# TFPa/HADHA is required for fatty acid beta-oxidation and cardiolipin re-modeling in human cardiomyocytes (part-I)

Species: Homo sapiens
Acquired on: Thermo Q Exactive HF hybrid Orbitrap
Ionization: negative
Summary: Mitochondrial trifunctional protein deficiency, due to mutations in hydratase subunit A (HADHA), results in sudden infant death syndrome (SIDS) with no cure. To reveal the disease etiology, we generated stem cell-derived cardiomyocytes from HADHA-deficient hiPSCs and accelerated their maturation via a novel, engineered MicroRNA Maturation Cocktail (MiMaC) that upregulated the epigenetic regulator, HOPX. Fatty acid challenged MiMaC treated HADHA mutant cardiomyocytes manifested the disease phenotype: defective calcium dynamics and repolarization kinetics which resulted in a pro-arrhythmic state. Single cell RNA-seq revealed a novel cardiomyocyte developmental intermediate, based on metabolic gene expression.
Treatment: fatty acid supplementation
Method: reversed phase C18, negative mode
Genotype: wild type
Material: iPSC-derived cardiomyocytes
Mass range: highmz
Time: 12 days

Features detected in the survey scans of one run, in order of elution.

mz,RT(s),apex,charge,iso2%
1868.9029,277,2.3e4,2,-
1773.9002,277,2.2e4,2,-
1882.8998,277,2.2e4,1,-
1435.6170,277,2.1e4,-,-
1889.4125,277,2.1e4,2,-
1455.1419,277,2.0e4,-,-
1814.3958,277,2.0e4,2,-
1874.4058,277,1.9e4,1,-
1894.3994,277,1.6e4,-,-
1487.6136,277,1.3e4,-,-
1397.0484,277,4.9e4,1,50
1779.4122,277,4.6e4,1,-
1458.1459,277,4.0e4,-,-
1521.1243,277,3.7e4,-,-
1435.1133,277,3.6e4,1,-
1784.8866,277,2.8e4,2,-
1452.6199,277,2.3e4,1,66
1464.6473,277,2.2e4,1,93
1714.3730,277,2.0e4,-,-
1796.3976,277,1.9e4,-,-
1896.4128,277,1.6e4,1,-
1803.9110,277,7.0e4,1,92
1433.6047,277,3.3e4,2,-
1831.9039,277,3.3e4,-,-
1474.6122,277,2.0e4,-,-
1807.3987,277,1.9e4,-,-
1912.4059,277,1.3e4,-,-
1786.4157,277,9.0e4,-,-
1815.4279,277,8.8e4,-,-
1818.4207,277,7.8e4,1,-
1803.4160,277,7.8e4,-,-
1805.4065,277,7.3e4,-,-
1842.4151,277,6.4e4,1,-
1812.4021,277,6.4e4,-,-
1434.6084,277,5.1e4,-,-
1797.4038,277,4.1e4,-,-
1884.4182,277,3.6e4,1,-
1871.4082,277,2.9e4,2,-
1881.9162,277,2.5e4,-,-
1713.8692,277,2.3e4,-,-
